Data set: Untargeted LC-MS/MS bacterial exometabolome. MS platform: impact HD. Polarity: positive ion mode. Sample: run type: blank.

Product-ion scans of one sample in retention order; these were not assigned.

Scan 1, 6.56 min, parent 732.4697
732.469[1000]
730.453[283]
677.407[13]
676.405[36]
675.389[6]
674.389[14]
602.329[7]
592.533[14]
591.532[32]
590.523[8]
589.518[9]

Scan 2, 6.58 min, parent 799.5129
799.514[1000]
797.509[13]
744.456[11]
743.453[10]
736.464[10]
734.473[43]
733.464[28]
732.471[35]
730.450[13]
664.412[41]
663.413[94]
649.389[9]
603.548[12]
489.300[49]
488.293[265]
408.232[66]
407.232[332]
361.208[13]
360.198[25]
329.234[9]
280.139[19]
279.139[56]
266.126[9]
242.828[13]
219.098[16]
194.975[43]
151.039[16]
90.993[15]

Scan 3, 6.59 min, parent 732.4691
732.469[1000]
730.454[251]
677.407[19]
676.405[53]
675.395[5]
674.391[14]
591.533[9]

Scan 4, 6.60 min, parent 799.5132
799.513[1000]
797.515[23]
744.453[22]
743.472[18]
736.501[18]
734.478[48]
733.470[55]
732.465[117]
730.453[24]
664.418[66]
663.410[141]
652.412[32]
490.297[20]
489.291[64]
488.291[219]
430.193[16]
409.234[30]
408.236[75]
407.232[335]
387.192[15]
379.195[15]
360.201[46]
280.144[20]
279.139[95]
251.107[19]
219.102[24]
194.975[53]
151.039[44]

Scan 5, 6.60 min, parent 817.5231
817.525[1000]
815.645[7]
815.593[10]
815.520[10]
814.522[9]
813.528[11]
762.515[12]
762.465[15]
761.456[18]
760.488[8]
753.353[8]
737.508[7]
736.477[21]
735.488[20]
734.476[61]
733.470[125]
732.469[262]
731.445[6]
730.461[10]
676.403[8]
652.416[10]
651.406[10]
646.419[7]
645.406[10]
577.505[9]
575.502[13]
198.945[12]
184.861[8]

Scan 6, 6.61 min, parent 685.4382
685.438[1000]
683.532[14]
643.433[34]
549.482[194]
548.483[15]
547.465[46]
545.451[13]
524.466[18]
523.470[43]
520.261[22]
519.258[81]
397.172[15]
387.171[13]
266.870[20]
253.079[13]
242.826[15]
239.215[19]
184.857[13]
181.990[15]
163.977[61]
135.079[15]
121.059[15]
120.927[34]
83.038[14]
81.020[13]

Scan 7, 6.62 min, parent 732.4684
732.468[1000]
730.453[572]
677.405[19]
676.401[53]
675.397[18]
674.390[39]
651.408[16]
592.534[12]
591.529[25]
279.140[12]

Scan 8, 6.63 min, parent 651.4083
651.409[1000]
649.394[518]
596.354[14]
595.346[55]
594.330[22]
593.329[48]
522.269[12]
521.265[18]
519.257[13]
338.090[11]
279.137[58]
184.860[17]

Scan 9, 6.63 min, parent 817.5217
817.522[1000]
815.624[15]
815.533[15]
814.537[45]
762.482[20]
761.473[23]
760.489[25]
736.477[23]
735.477[55]
734.475[121]
733.472[101]
732.466[183]
663.408[12]
652.410[12]
651.401[50]
646.409[12]
645.415[11]
617.513[18]
576.507[17]
575.505[11]
519.249[15]
408.233[13]
228.960[12]

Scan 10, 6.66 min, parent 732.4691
732.468[1000]
730.453[409]
677.411[9]
676.404[46]
675.397[8]
674.389[26]
664.418[9]
663.410[32]
651.404[15]
592.542[22]
591.534[56]
590.516[9]
589.521[11]
478.225[14]
279.136[8]
184.860[8]
167.949[11]

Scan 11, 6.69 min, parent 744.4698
744.469[1000]
690.419[12]
689.411[17]
688.408[43]
665.413[12]
664.413[73]
663.409[159]
604.536[17]
603.533[37]
194.975[18]
163.975[10]

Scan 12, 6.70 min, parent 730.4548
730.453[437]
728.525[79]
687.441[167]
686.441[393]
685.476[60]
685.428[80]
674.384[60]
665.422[122]
664.411[452]
663.410[1000]
592.539[129]
591.536[302]
590.523[49]
589.497[63]
586.483[81]
478.230[135]
415.217[49]
413.196[152]
338.096[102]
337.093[243]
301.194[79]
299.179[65]
194.976[71]
185.960[70]
184.860[59]
167.949[108]
163.977[72]
120.926[64]

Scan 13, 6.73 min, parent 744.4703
744.470[1000]
690.421[20]
689.414[16]
688.404[42]
665.415[54]
664.411[221]
663.409[518]
604.537[34]
603.534[64]
600.504[14]
578.518[14]
194.975[25]
163.976[18]

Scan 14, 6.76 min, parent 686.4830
550.488[188]
549.486[1000]
523.467[20]
313.258[40]
311.242[37]
280.245[45]
239.215[51]
237.198[68]
163.977[30]
135.079[25]
123.077[20]
95.040[24]

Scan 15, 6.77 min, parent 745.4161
743.495[22]
690.400[36]
688.404[99]
665.412[88]
664.413[356]
663.410[1000]
614.334[27]
605.540[33]
604.537[78]
603.534[273]
339.274[32]
279.140[28]
265.233[22]
194.974[84]
120.927[24]
102.083[21]

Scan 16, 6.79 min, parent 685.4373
685.438[629]
643.425[23]
550.489[31]
549.486[1000]
523.466[35]
519.263[25]
391.203[28]
311.246[32]
289.127[25]
280.245[62]
239.213[58]
237.198[45]
219.183[28]
163.976[30]
135.078[26]
121.060[30]
109.058[35]
97.055[29]

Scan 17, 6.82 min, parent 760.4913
760.490[1000]
758.485[166]
758.023[8]
757.517[14]
718.456[13]
717.454[33]
702.426[16]
575.499[9]
524.273[6]
519.266[6]
507.255[8]
506.263[23]
479.225[19]
478.222[81]
456.241[6]
441.233[37]
435.185[22]
414.204[7]
413.200[56]
328.216[8]
327.213[35]
300.185[14]
299.179[28]
198.947[6]
194.976[16]
185.961[47]
167.948[60]
124.897[9]

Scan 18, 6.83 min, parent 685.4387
685.438[854]
549.486[1000]
545.450[21]
523.466[30]
519.255[29]
313.262[25]
311.239[25]
280.244[54]
239.214[59]
237.200[64]
219.185[23]
163.975[25]

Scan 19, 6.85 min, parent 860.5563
860.557[1000]
858.542[240]
842.410[8]
817.367[5]
805.495[10]
804.494[20]
802.478[7]
800.375[5]
734.471[5]
285.896[11]

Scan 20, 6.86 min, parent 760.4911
760.491[1000]
758.489[56]
757.588[7]
757.531[13]
757.484[9]
717.444[25]
575.500[8]
519.262[8]
506.262[31]
484.272[8]
479.228[20]
478.223[66]
463.218[9]
456.232[10]
441.232[33]
435.182[14]
414.207[22]
413.196[58]
328.217[8]
327.213[51]
300.185[8]
299.180[28]
198.946[7]
194.975[16]
185.962[50]
176.964[7]
167.948[70]
124.896[12]

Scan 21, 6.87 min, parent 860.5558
860.556[1000]
858.541[215]
805.498[9]
804.492[18]
802.480[6]
285.898[7]

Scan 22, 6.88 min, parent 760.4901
760.491[1000]
758.595[8]
758.487[29]
757.522[11]
718.457[10]
717.447[24]
576.500[7]
575.510[16]
519.265[6]
507.261[8]
506.258[33]
479.231[12]
478.225[94]
463.210[9]
456.243[9]
442.233[14]
441.231[30]
435.182[16]
414.203[15]
413.196[56]
381.288[6]
327.214[56]
299.179[30]
198.945[9]
194.977[14]
185.960[64]
167.948[72]
124.897[17]

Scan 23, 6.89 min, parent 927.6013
927.598[1000]
861.578[32]
860.554[98]
847.570[16]
843.498[20]
788.537[19]
777.479[26]
762.502[33]
761.498[88]
760.491[149]
739.502[17]
738.512[31]
735.481[24]
734.473[58]
664.416[60]
663.417[66]
617.387[41]
616.382[96]
535.331[18]
408.233[45]
407.231[146]
379.187[28]
360.203[23]
298.122[61]
279.138[68]
266.131[18]
219.097[43]
151.038[29]

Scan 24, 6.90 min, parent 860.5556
860.556[1000]
858.540[297]
805.495[10]
804.494[22]
802.476[8]

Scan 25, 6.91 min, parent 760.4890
760.490[1000]
758.480[14]
757.535[8]
718.443[12]
717.449[24]
575.502[6]
506.258[38]
484.270[7]
480.235[5]
479.230[19]
478.224[74]
463.214[9]
456.240[9]
442.237[12]
441.232[35]
435.182[11]
414.199[10]
413.197[68]
328.216[13]
327.214[58]
299.177[19]
198.945[8]
194.975[14]
185.961[34]
167.947[71]
124.898[5]
120.925[8]
100.067[6]

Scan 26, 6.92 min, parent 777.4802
777.481[1000]
774.501[7]
724.435[13]
723.430[42]
722.419[24]
721.416[38]
649.351[10]
405.223[6]
321.082[5]
279.136[10]
275.074[5]
198.945[5]
167.947[5]

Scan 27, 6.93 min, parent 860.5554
860.555[1000]
858.540[442]
805.500[10]
804.498[21]
802.478[15]
780.497[10]
779.498[23]
777.481[11]

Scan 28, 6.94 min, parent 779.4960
779.496[1000]
777.481[615]
724.436[15]
723.432[30]
722.423[15]
721.417[33]

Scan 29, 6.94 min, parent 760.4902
760.491[1000]
758.510[8]
718.447[12]
717.447[26]
575.509[5]
507.262[8]
506.259[26]
479.227[17]
478.226[77]
463.218[10]
456.241[9]
442.242[8]
441.229[25]
436.191[7]
435.180[11]
414.200[10]
413.197[76]
328.215[6]
327.212[49]
300.187[9]
299.179[25]
198.945[10]
194.976[12]
185.960[62]
176.968[5]
167.947[62]
124.897[10]
102.083[6]

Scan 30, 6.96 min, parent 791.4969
791.497[1000]
736.434[18]
735.432[36]
734.472[18]

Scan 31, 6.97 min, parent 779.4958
779.496[1000]
777.480[737]
723.435[37]
721.416[28]

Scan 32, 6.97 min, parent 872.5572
872.557[1000]
818.504[12]
817.504[7]
816.495[27]
793.511[15]
792.503[36]
791.497[75]
760.494[9]
736.481[6]
735.477[21]
734.476[68]

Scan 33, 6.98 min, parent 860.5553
860.555[1000]
858.540[450]
858.188[14]
843.415[10]
842.402[30]
817.369[23]
805.503[11]
804.495[12]
802.476[11]
800.362[17]
793.506[16]
792.504[26]
791.495[69]
781.502[9]
780.499[42]
779.493[80]
778.477[13]
777.482[49]
758.479[12]
734.473[16]
717.448[11]
575.501[12]
507.114[11]
479.087[10]
285.897[29]
267.885[13]
167.948[19]

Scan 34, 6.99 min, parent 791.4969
791.496[1000]
737.436[5]
736.434[17]
735.432[41]
734.473[7]

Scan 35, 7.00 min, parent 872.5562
872.556[1000]
818.502[9]
817.496[9]
816.489[20]
793.511[18]
792.498[73]
791.496[158]
760.495[7]
735.476[28]
734.475[60]

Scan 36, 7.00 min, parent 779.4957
779.496[1000]
777.570[9]
777.480[436]
776.532[15]
724.441[16]
723.425[35]
722.421[12]
721.420[20]

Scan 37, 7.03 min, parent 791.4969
791.497[1000]
736.435[14]
735.432[41]

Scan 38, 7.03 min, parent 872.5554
872.557[1000]
816.487[23]
794.507[18]
793.505[92]
792.500[362]
791.497[851]
760.490[19]
735.473[43]
734.475[150]

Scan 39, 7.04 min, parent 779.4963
779.496[1000]
777.483[435]
777.402[16]
776.530[59]
724.431[19]
723.433[44]
722.415[16]
721.417[36]
441.231[10]
427.212[10]
315.214[23]
279.142[15]
198.948[16]
185.857[12]

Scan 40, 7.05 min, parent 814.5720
814.575[122]
794.410[85]
761.494[88]
760.491[192]
752.367[89]
751.367[168]
735.479[398]
734.476[1000]
575.500[104]
565.301[95]
549.486[189]
519.293[152]
466.133[83]
464.125[86]
463.227[172]
445.216[245]
435.159[197]
417.221[122]
407.160[98]
389.149[209]
380.095[93]
379.091[304]
371.136[133]
351.093[168]
343.140[113]
333.083[240]
269.060[86]
245.900[106]

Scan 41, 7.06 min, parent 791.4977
791.497[1000]
736.438[15]
735.433[42]
661.359[6]

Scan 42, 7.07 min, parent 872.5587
872.557[685]
794.513[23]
793.499[91]
792.501[399]
791.498[1000]
735.478[89]
734.477[216]
102.084[28]

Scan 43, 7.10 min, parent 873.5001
794.502[37]
793.505[97]
792.499[448]
791.496[1000]
760.492[21]
736.477[28]
735.474[92]
734.473[267]

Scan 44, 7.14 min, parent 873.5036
794.497[44]
793.499[173]
792.497[509]
792.428[24]
791.498[1000]
788.517[25]
761.492[45]
760.492[79]
736.481[81]
735.478[344]
734.475[741]
712.484[25]
559.519[24]
167.947[24]
104.063[24]

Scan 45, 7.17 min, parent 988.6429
988.641[1000]
986.627[245]
761.485[10]
760.488[17]
736.476[7]
735.503[7]
734.475[26]
325.143[7]

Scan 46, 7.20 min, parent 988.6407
988.641[1000]
986.625[293]
932.584[15]
930.563[8]
761.495[10]
760.485[16]
735.473[12]
734.463[15]
329.142[7]

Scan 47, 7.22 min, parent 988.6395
988.643[1000]
986.627[472]
933.584[11]
930.560[13]
907.581[13]
761.508[15]
760.497[30]
734.478[14]

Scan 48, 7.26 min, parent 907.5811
907.582[1000]
905.566[328]
851.527[17]
849.497[14]
762.495[19]
761.495[24]
760.487[54]
738.512[13]
735.479[24]
734.473[46]
685.436[20]
597.481[8]
587.541[9]
247.144[32]
244.925[7]
184.859[11]
182.878[7]
163.975[12]
124.048[28]

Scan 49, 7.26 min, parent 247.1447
189.087[67]
184.860[178]
166.976[55]
165.081[109]
148.052[383]
125.046[87]
124.048[1000]
107.018[64]
104.950[101]

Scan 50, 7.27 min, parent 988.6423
988.642[1000]
986.629[234]
919.588[26]
908.589[35]
907.595[74]
905.570[20]
762.501[21]
761.506[15]
760.488[69]
735.469[15]
734.480[40]
728.014[13]
587.543[13]
467.086[12]
360.870[16]
329.143[42]
325.142[17]
279.145[13]
184.859[21]
177.023[12]

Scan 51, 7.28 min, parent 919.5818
919.583[1000]
864.527[6]
863.532[14]
761.510[7]
760.489[30]
739.511[11]
738.505[33]
736.470[7]
735.482[29]
734.475[48]
696.472[6]
695.458[9]
597.489[10]
575.504[6]
337.086[6]
167.948[5]
163.975[13]
